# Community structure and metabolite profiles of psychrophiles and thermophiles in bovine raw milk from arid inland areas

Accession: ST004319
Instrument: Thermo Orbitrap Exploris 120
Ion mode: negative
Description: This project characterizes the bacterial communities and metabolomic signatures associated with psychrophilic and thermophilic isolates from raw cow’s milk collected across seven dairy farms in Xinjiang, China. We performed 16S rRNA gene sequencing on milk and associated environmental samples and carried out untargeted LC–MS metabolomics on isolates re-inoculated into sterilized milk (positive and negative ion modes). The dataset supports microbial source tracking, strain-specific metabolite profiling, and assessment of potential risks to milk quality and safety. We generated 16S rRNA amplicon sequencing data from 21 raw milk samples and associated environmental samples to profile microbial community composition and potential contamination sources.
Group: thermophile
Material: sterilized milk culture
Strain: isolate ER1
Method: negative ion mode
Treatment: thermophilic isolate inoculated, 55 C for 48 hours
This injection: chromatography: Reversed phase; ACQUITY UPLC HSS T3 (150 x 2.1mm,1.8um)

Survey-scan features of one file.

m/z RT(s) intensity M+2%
656.1118 359 1.0e5 -
576.1859 359 9.5e4 -
930.6094 359 2.7e4 -
455.2297 359 2.5e4 -
743.4353 359 1.1e5 -
733.4059 359 6.2e4 -
727.0677 359 3.6e4 -
375.2574 359 3.5e4 -
700.4935 359 2.1e4 -
553.1434 360 1.8e5 -
391.0825 360 1.5e5 -
112.9858 360 9.0e4 -
901.2012 360 3.1e4 -
886.5568 360 2.7e4 -
194.9002 360 2.7e4 -
502.0550 360 2.4e4 -
131.0351 360 2.0e4 -
665.1028 360 5.9e4 -
867.0711 360 5.5e4 -
231.1392 360 3.8e4 -
473.2428 360 3.6e4 -
611.1611 360 2.9e4 -
355.2240 360 2.3e4 -
578.2128 360 2.1e4 -
784.1368 360 9.0e4 -
608.4541 360 5.1e4 -
579.3310 360 4.4e4 -
154.9474 360 4.3e4 -
655.1610 360 3.8e4 -
711.0521 360 3.6e4 -
533.2280 360 3.5e4 -
669.0861 360 3.4e4 -
688.5287 360 2.5e4 -
371.0660 361 1.7e5 -
453.1130 361 1.3e5 -
477.3432 361 7.0e4 -
442.1036 361 5.9e4 -
757.1177 361 5.2e4 -
373.0634 361 4.2e4 -
327.2906 361 3.5e4 -
389.0766 361 3.4e4 -
425.0532 361 3.3e4 -
519.2584 361 2.5e4 -
635.1516 361 4.5e4 -
452.0726 361 4.3e4 -
137.0245 361 3.8e4 -
356.3253 361 3.3e4 -
752.3734 361 3.0e4 -
325.2387 361 2.8e4 -
143.9157 361 2.6e4 -
396.2193 361 4.7e4 -
747.4222 361 3.5e4 -
689.0855 361 3.1e4 -
717.0813 361 3.1e4 -
547.0755 361 2.8e4 -
695.4663 361 2.7e4 -
140.9862 361 2.6e4 -
577.1836 362 4.7e4 -
403.2645 362 4.4e4 -
255.1967 362 4.2e4 -
858.4324 362 4.1e4 -
555.3393 362 3.2e4 -
325.1843 362 2.9e4 -
615.1421 362 9.4e4 -
521.3699 362 5.0e4 -
381.3374 362 4.6e4 -
504.1006 362 3.1e4 -
236.1053 362 2.6e4 -
293.1612 362 1.6e5 -
329.1380 362 1.4e5 -
331.1350 362 5.0e4 -
132.9236 362 4.5e4 -
603.1405 362 4.4e4 -
348.2756 362 3.6e4 -
922.6911 362 3.1e4 -
208.0980 362 3.1e4 -
419.3300 363 4.4e4 -
244.9856 363 3.6e4 -
744.6341 363 3.0e4 -
500.2784 363 2.9e4 -
483.3288 363 2.6e4 -
529.3165 363 5.3e4 -
356.1569 363 5.2e4 -
433.1928 363 2.6e4 -
684.4250 363 2.5e4 -
573.2084 363 1.3e5 -
935.3882 363 1.1e5 41
720.1244 363 8.2e4 -
671.4279 363 7.1e4 -
803.0587 363 4.7e4 -
753.5318 363 4.3e4 -
953.3983 363 4.0e4 -
605.0448 363 4.0e4 -
522.0659 363 3.8e4 -
327.2542 363 3.6e4 -
425.2152 363 3.0e4 -
377.0856 363 2.9e4 -
271.1201 363 2.8e4 -
551.1943 363 2.8e4 -
329.1511 363 2.7e4 -
